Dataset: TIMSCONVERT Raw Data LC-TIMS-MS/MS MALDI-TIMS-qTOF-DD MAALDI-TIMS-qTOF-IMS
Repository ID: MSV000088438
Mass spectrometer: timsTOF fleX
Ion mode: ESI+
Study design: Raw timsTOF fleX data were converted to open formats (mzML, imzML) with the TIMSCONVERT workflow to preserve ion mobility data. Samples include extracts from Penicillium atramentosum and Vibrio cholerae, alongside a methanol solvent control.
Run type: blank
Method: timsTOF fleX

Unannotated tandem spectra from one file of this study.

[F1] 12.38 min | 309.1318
(309.135, 14) (309.133, 54) (309.130, 100) (158.092, 11)

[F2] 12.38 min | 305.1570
(305.161, 100) (305.159, 61) (273.101, 4)

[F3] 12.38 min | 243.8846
(244.114, 100) (243.125, 16) (243.120, 96)

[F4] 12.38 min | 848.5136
(848.523, 61) (848.519, 62) (848.514, 62) (848.510, 28) (848.505, 43) (251.149, 22) (175.097, 24) (134.092, 24) (133.089, 100) (133.087, 32) (133.085, 21) (105.077, 22) (105.072, 66) (105.070, 60)

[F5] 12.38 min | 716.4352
(716.443, 72) (716.439, 39) (716.435, 100) (716.431, 16) (699.415, 15) (271.318, 11) (148.086, 11) (133.089, 19) (131.086, 15) (121.068, 15) (105.074, 17) (105.072, 68) (105.070, 30) (101.061, 12)

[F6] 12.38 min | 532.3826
(532.389, 100) (532.382, 32) (515.372, 15) (515.361, 43) (515.354, 12) (473.156, 15) (448.135, 12) (435.371, 11) (403.232, 17) (389.213, 12) (175.099, 19) (133.087, 21) (121.068, 11) (121.064, 17)

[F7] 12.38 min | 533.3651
(533.370, 100) (533.363, 75) (471.216, 15) (454.227, 18) (367.189, 13) (315.149, 6) (264.163, 15)

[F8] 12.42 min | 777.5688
(777.576, 100) (777.563, 64) (775.590, 8) (775.559, 11) (775.546, 37) (760.612, 19) (723.520, 17) (693.460, 17) (617.515, 14) (605.479, 13) (411.217, 15) (243.123, 18) (199.131, 26) (133.089, 12)

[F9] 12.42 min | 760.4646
(760.472, 100) (760.468, 63) (760.463, 47) (760.459, 22) (760.455, 26) (149.096, 12) (147.084, 19) (134.092, 15) (133.089, 18) (106.075, 22) (106.074, 15) (105.074, 19) (105.072, 80) (105.070, 36)

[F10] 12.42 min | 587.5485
(587.556, 43) (587.552, 100) (587.548, 66) (587.544, 26) (585.493, 5) (553.524, 3) (547.410, 7) (131.163, 5) (130.163, 12) (130.161, 37) (130.159, 17) (123.086, 4) (115.079, 6)

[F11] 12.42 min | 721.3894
(721.396, 100) (721.392, 57) (721.388, 38) (721.384, 45) (708.501, 9) (609.342, 7) (551.351, 7) (496.375, 7) (199.095, 10) (182.956, 11) (171.066, 9) (113.062, 10) (105.075, 9) (98.036, 9)

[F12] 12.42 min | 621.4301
(621.436, 100) (619.421, 5) (619.417, 5) (607.534, 4) (541.448, 4) (385.204, 5) (201.114, 6) (197.156, 4) (171.103, 4) (153.130, 4) (130.163, 4) (125.098, 6) (109.106, 4) (99.084, 5)

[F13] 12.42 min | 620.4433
(620.451, 51) (620.448, 73) (620.444, 63) (620.440, 85) (620.436, 100) (603.412, 30) (559.294, 23) (545.408, 25) (499.118, 21) (401.203, 20) (255.174, 22) (161.062, 27) (133.089, 59) (129.056, 21)

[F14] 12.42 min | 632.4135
(632.420, 38) (632.416, 100) (632.412, 52) (630.486, 19) (630.482, 21) (629.558, 23) (622.469, 17) (491.297, 19) (430.269, 25) (282.281, 25) (207.103, 26) (177.127, 43) (124.086, 33) (121.064, 26)

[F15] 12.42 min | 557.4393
(557.446, 51) (557.442, 100) (557.438, 21) (557.435, 19) (555.429, 6) (521.423, 9) (455.244, 5) (443.141, 6) (441.303, 6) (441.300, 35) (441.296, 7) (383.315, 9) (215.125, 7) (130.166, 7)

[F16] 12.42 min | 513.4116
(513.418, 49) (513.415, 100) (513.411, 27) (513.404, 14) (495.984, 1) (477.431, 4) (459.377, 7) (456.321, 8) (447.292, 3) (379.396, 5) (371.155, 4)

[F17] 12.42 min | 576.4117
(576.412, 100) (576.405, 28) (560.390, 18) (559.391, 26) (559.380, 15) (448.272, 12) (448.245, 15) (265.171, 15) (233.193, 13) (165.092, 15) (147.082, 16) (134.092, 13) (133.089, 22) (121.066, 15)

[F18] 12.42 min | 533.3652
(533.370, 47) (533.367, 100) (533.363, 26) (516.369, 7) (516.366, 6) (515.357, 7) (491.161, 5) (454.233, 6) (453.224, 15) (451.110, 6) (372.169, 5) (208.105, 6) (147.050, 6) (138.905, 6)

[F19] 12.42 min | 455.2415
(455.248, 100) (455.244, 49) (455.241, 61) (437.355, 2) (437.351, 5) (397.298, 6) (389.097, 4) (368.195, 9) (252.109, 4) (222.161, 7) (142.942, 10) (142.940, 11)

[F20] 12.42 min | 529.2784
(529.283, 25) (529.280, 100) (529.276, 30) (529.272, 25) (527.267, 11) (375.010, 10) (369.130, 6) (362.207, 13) (200.064, 16) (130.163, 12) (111.048, 14) (97.099, 19)

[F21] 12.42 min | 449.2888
(449.293, 49) (449.289, 100) (449.286, 21) (386.020, 5) (112.049, 5) (111.043, 4)

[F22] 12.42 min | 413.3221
(413.328, 100) (413.325, 65) (413.322, 45) (413.318, 15) (373.179, 18) (371.170, 17) (369.273, 16) (271.154, 12) (245.227, 12) (194.154, 12) (173.081, 15) (165.080, 19) (133.092, 15) (97.104, 11)

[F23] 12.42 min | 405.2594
(405.265, 100) (405.262, 19) (405.259, 22) (367.180, 8) (345.205, 3) (326.279, 6) (326.276, 3) (325.275, 9) (325.272, 7) (325.267, 10) (293.136, 4) (185.046, 3) (184.037, 3) (130.163, 4)

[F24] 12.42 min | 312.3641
(312.367, 100) (312.364, 74) (116.110, 15) (100.076, 23)

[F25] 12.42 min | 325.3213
(325.324, 100) (325.321, 35) (285.307, 17) (255.248, 12) (98.106, 15)

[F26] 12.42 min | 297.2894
(297.293, 100) (257.271, 46) (256.261, 46) (254.287, 74) (186.226, 90) (111.119, 61)

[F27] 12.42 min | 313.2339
(313.236, 100) (267.097, 3) (255.124, 6) (205.202, 5) (171.108, 3) (129.054, 6)

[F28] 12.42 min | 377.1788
(377.183, 100) (377.180, 39) (377.177, 54) (377.173, 15) (337.054, 2) (318.680, 5) (261.059, 7) (155.011, 6) (140.906, 7) (131.040, 5) (117.059, 8) (116.054, 5)

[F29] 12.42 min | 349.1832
(349.186, 100) (349.183, 68) (234.007, 4) (233.912, 4) (191.995, 5) (126.975, 5) (119.956, 6)

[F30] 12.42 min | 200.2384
(200.241, 96) (200.238, 100) (117.149, 2) (116.147, 2) (116.146, 7) (116.144, 5)

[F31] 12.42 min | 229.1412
(229.152, 38) (229.147, 100) (229.144, 79) (229.142, 87) (229.140, 58)

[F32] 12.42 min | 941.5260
(941.538, 52) (941.533, 53) (941.528, 35) (941.523, 100) (941.518, 64) (855.572, 33) (756.942, 33) (667.642, 28) (405.252, 32) (375.221, 31) (222.147, 39) (133.089, 28) (105.072, 28) (101.060, 28)

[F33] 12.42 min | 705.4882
(705.496, 30) (705.492, 61) (643.420, 27) (589.419, 61) (435.242, 55) (135.116, 41) (95.085, 100)

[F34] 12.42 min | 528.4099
(528.415, 52) (528.411, 100) (511.387, 65) (488.104, 25) (487.242, 22) (471.219, 58) (471.099, 22) (411.220, 23) (411.213, 56) (371.234, 23) (371.228, 34) (309.199, 34) (229.219, 26) (148.943, 34)

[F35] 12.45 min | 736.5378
(201.244, 18) (200.238, 100)

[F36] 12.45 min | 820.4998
(820.509, 40) (820.504, 100) (820.499, 32) (820.495, 78) (175.101, 32) (133.089, 53) (133.087, 38) (133.085, 51) (131.075, 76) (125.026, 41) (105.075, 43) (105.074, 34) (105.072, 47) (105.070, 93)

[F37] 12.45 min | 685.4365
(685.443, 100) (685.435, 76) (623.589, 9) (509.469, 4) (411.358, 12) (147.123, 9) (146.120, 15)

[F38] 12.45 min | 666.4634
(343.133, 4) (131.165, 5) (130.163, 100) (130.161, 91) (130.159, 44) (129.150, 4) (128.148, 4)

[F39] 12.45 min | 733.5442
(733.552, 100) (733.548, 91) (733.539, 92) (731.529, 34) (715.517, 39) (673.448, 45) (673.362, 35) (618.438, 44) (561.022, 32) (525.422, 40) (443.274, 29) (151.076, 35) (133.089, 43) (118.124, 39)

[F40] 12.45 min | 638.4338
(636.492, 17) (636.416, 18) (102.133, 18) (102.130, 24) (102.128, 47) (102.127, 25) (102.098, 20) (102.092, 100) (102.090, 17) (101.074, 49) (101.072, 37) (100.115, 41) (100.112, 50) (100.110, 23)

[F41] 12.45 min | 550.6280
(550.635, 69) (550.631, 100) (550.628, 41) (299.359, 1) (298.351, 1)

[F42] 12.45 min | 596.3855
(594.521, 17) (579.486, 29) (559.305, 17) (538.327, 17) (538.323, 55) (538.316, 16) (537.414, 15) (537.334, 14) (537.326, 54) (537.323, 31) (537.319, 51) (537.315, 100) (537.308, 22) (537.271, 23)

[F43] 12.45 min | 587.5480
(587.552, 100) (551.514, 1) (130.161, 12)

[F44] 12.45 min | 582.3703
(582.373, 30) (580.487, 13) (539.615, 8) (539.325, 16) (538.330, 14) (538.316, 17) (537.447, 12) (537.315, 100) (537.022, 4) (130.161, 18)

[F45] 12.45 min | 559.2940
(559.302, 40) (559.298, 100) (559.294, 18) (543.417, 1) (541.319, 2) (263.203, 1) (102.128, 2) (102.092, 2)

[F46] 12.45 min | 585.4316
(585.439, 100) (585.435, 62) (585.432, 35) (585.428, 34) (480.378, 24) (457.398, 23) (316.188, 31) (299.225, 36) (285.158, 22) (240.194, 30) (163.074, 26) (131.087, 31) (121.071, 41) (102.130, 26)

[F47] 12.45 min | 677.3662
(677.375, 100) (677.371, 38) (677.362, 37) (677.358, 32) (675.451, 9) (598.175, 8) (562.295, 9) (489.205, 10) (454.274, 12) (450.365, 15) (313.172, 11) (112.051, 8) (111.044, 10) (96.059, 15)

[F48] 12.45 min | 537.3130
(537.319, 100) (537.315, 54) (537.312, 42) (537.308, 43) (519.423, 3) (491.437, 26) (491.430, 17) (491.171, 5) (468.239, 2) (467.235, 12) (181.118, 16) (175.028, 14) (130.159, 7) (119.087, 36)

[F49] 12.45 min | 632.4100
(632.416, 47) (632.412, 100) (630.426, 16) (630.323, 13) (630.224, 15) (618.438, 13) (617.413, 21) (573.245, 22) (547.218, 12) (547.040, 13) (501.090, 17) (475.375, 13) (263.168, 13) (133.085, 34)

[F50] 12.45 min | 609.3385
(609.346, 30) (609.342, 100) (609.339, 21) (137.022, 1)

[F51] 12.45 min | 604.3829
(604.387, 100) (531.299, 12) (475.227, 42) (369.230, 13) (264.173, 17) (263.168, 79) (207.108, 27) (207.103, 27) (178.134, 17) (177.132, 79) (163.076, 19) (135.080, 14) (122.069, 13) (121.068, 54)

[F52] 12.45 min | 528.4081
(528.415, 49) (528.411, 96) (528.407, 33) (511.390, 53) (511.387, 100) (511.383, 39) (467.122, 34) (411.220, 67) (411.213, 73) (411.210, 33) (371.234, 36) (371.231, 54) (367.192, 53) (133.089, 49)

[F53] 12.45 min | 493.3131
(493.317, 100) (493.313, 73) (455.238, 7) (427.219, 5) (230.114, 10) (200.107, 5) (171.068, 3) (155.069, 5) (142.062, 6) (112.051, 5) (111.044, 5) (98.036, 8)

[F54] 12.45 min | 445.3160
(445.319, 57) (445.316, 100) (445.312, 31) (421.036, 3) (403.029, 1) (399.250, 4) (399.246, 5) (325.272, 3) (299.168, 2) (116.052, 5) (115.079, 4) (104.996, 3)

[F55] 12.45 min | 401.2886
(401.292, 100) (401.289, 61) (401.286, 25) (367.214, 3) (367.071, 5) (331.176, 4) (329.031, 3) (300.169, 4) (300.166, 7) (299.168, 4) (200.086, 4) (199.075, 4) (98.988, 5) (98.985, 3)

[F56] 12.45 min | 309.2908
(309.294, 100) (309.291, 36) (270.288, 24) (266.284, 29) (225.200, 17) (198.189, 23) (170.156, 9) (142.940, 19)

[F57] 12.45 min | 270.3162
(270.319, 100) (270.317, 29) (186.226, 1) (186.224, 2) (186.222, 1)

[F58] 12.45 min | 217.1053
(217.109, 58) (217.107, 100) (217.105, 47) (217.102, 15) (116.052, 13)

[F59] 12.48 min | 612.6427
(612.651, 100) (612.647, 53) (612.643, 45) (612.639, 43) (610.634, 5) (565.579, 15)

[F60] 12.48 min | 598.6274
(598.635, 100) (598.631, 83) (598.628, 47) (501.964, 1)

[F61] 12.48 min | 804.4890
(804.495, 37) (804.491, 70) (804.486, 48) (804.482, 58) (802.439, 19) (691.460, 18) (471.223, 21) (456.138, 17) (171.083, 24) (147.084, 18) (133.087, 34) (129.071, 19) (105.072, 77) (105.070, 100)

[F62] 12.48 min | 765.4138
(765.422, 53) (765.417, 100) (765.413, 20) (765.409, 37) (763.430, 12) (763.403, 6) (735.210, 10) (731.294, 3) (707.122, 7) (573.207, 4) (492.233, 3) (433.076, 7) (111.044, 8) (106.074, 15)

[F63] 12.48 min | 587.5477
(587.556, 27) (587.552, 100) (587.548, 29) (551.496, 1) (419.322, 1) (257.178, 2) (210.091, 2) (200.245, 1) (130.163, 5) (130.157, 4)

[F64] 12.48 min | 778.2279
(778.237, 18) (776.232, 26) (503.108, 22) (447.121, 18) (446.123, 30) (445.122, 40) (429.093, 15) (389.113, 16) (373.100, 20) (372.105, 45) (371.103, 100) (223.066, 15) (149.046, 13) (147.067, 19)

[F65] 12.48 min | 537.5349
(537.539, 100) (537.531, 46) (520.511, 11) (300.311, 8) (299.312, 18) (282.286, 16) (282.270, 13) (281.307, 13) (281.299, 40) (200.238, 15)

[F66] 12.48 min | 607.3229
(607.331, 100) (605.475, 35) (605.452, 33) (605.390, 25) (601.597, 18) (591.450, 18) (493.362, 21) (442.127, 18) (181.050, 25) (111.048, 35)

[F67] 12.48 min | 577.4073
(577.414, 17) (577.411, 38) (577.407, 100) (575.271, 6) (413.296, 6) (397.332, 11) (321.190, 6) (226.062, 5) (224.066, 5) (223.066, 8) (113.095, 8) (109.103, 9) (102.128, 5) (97.102, 7)

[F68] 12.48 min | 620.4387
(620.448, 39) (620.444, 100) (620.440, 94) (620.436, 46) (620.432, 18) (618.469, 18) (603.408, 17) (258.243, 18) (233.193, 16) (177.117, 15) (165.094, 14) (133.087, 21) (133.085, 20) (121.029, 16)

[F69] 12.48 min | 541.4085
(541.415, 53) (541.411, 100) (541.407, 27) (541.404, 36) (524.419, 31) (327.208, 24) (327.205, 28) (327.202, 33) (223.069, 24) (191.114, 36) (158.092, 29) (150.971, 30) (134.088, 23) (123.119, 26)

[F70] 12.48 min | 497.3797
(497.386, 100) (497.382, 69) (497.375, 21) (479.433, 5) (479.391, 4) (458.081, 5) (457.341, 5) (439.141, 6) (283.179, 5) (283.176, 4) (283.173, 4) (133.089, 5) (133.085, 6) (107.072, 5)

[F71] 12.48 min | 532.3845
(532.389, 100) (532.385, 38) (532.382, 59) (532.378, 62) (516.366, 39) (516.344, 38) (515.361, 36) (515.357, 96) (403.232, 49) (321.244, 48) (233.193, 36) (221.142, 42) (121.068, 63) (95.051, 34)

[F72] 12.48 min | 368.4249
(368.429, 100) (365.103, 2)

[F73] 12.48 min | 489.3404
(489.345, 100) (489.341, 79) (489.338, 32) (487.361, 8) (453.055, 3) (430.200, 3) (429.204, 4) (418.138, 2) (400.216, 2) (355.758, 1) (336.161, 4) (319.151, 4) (162.071, 4)

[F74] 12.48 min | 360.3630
(360.363, 100) (269.242, 1) (268.302, 9) (120.084, 7) (119.088, 18) (104.064, 11)

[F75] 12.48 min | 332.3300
(332.333, 100) (332.330, 35) (241.268, 1) (240.270, 8) (240.266, 5) (214.257, 1) (120.013, 1) (119.090, 3) (119.088, 8) (119.087, 3) (115.058, 4) (108.044, 5) (106.067, 4)

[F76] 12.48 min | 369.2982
(369.303, 100) (369.297, 50) (327.250, 9) (270.306, 6) (142.940, 11)

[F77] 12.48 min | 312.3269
(312.331, 100) (312.328, 90) (267.270, 3) (256.266, 8) (102.095, 8)

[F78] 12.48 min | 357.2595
(357.262, 100) (119.074, 6)

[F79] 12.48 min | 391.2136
(391.217, 34) (391.214, 100) (391.210, 60) (350.197, 14) (339.184, 12) (329.177, 10) (305.023, 11) (218.077, 10) (192.074, 10)

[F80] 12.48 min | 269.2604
(269.263, 8) (186.226, 31) (186.224, 100) (142.166, 6) (114.130, 18) (102.138, 10) (102.130, 15) (100.120, 8) (100.117, 9) (100.114, 9) (100.112, 10)

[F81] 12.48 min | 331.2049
(331.207, 100) (301.166, 9) (259.153, 21) (258.086, 18) (257.048, 21) (230.107, 4) (219.126, 30) (212.839, 15) (203.073, 20) (168.066, 15) (142.078, 25) (123.088, 19) (118.068, 18) (115.057, 23)

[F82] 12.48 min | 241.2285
(241.229, 88) (109.106, 100)

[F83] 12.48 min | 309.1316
(309.133, 100) (235.135, 6) (115.055, 8)

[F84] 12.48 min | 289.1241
(289.126, 100) (289.124, 34) (259.115, 23)

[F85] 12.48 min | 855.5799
(855.581, 100) (853.571, 85) (853.267, 20) (760.572, 26) (679.507, 20) (577.418, 19) (499.566, 26) (496.153, 22) (317.234, 26) (313.233, 23) (215.125, 35) (173.123, 26) (103.039, 19) (101.060, 38)

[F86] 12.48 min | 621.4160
(621.424, 86) (621.416, 75) (619.452, 44) (619.436, 100) (612.475, 18) (604.422, 39) (603.404, 33) (585.409, 18) (545.401, 31) (534.177, 38) (477.024, 23) (219.140, 35) (147.084, 34) (133.087, 26)

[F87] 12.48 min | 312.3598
(312.364, 100) (312.361, 48) (102.093, 30)

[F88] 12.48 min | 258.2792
(258.281, 43) (258.279, 100) (240.275, 10) (114.130, 20)

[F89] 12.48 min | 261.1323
(261.139, 25) (261.136, 51) (261.133, 100) (261.131, 51)

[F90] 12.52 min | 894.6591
(894.650, 26) (777.629, 20) (727.517, 23) (499.270, 29) (325.326, 15) (199.138, 46) (199.135, 100) (199.133, 51) (199.129, 37) (151.111, 28) (145.123, 26) (118.124, 28) (109.103, 34) (107.012, 39)

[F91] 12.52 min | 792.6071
(792.612, 9) (792.608, 12) (792.599, 7) (399.259, 6) (281.249, 7) (241.229, 6) (131.165, 10) (131.163, 11) (130.163, 44) (130.161, 100) (130.159, 21) (130.100, 10) (129.103, 8) (95.087, 7)
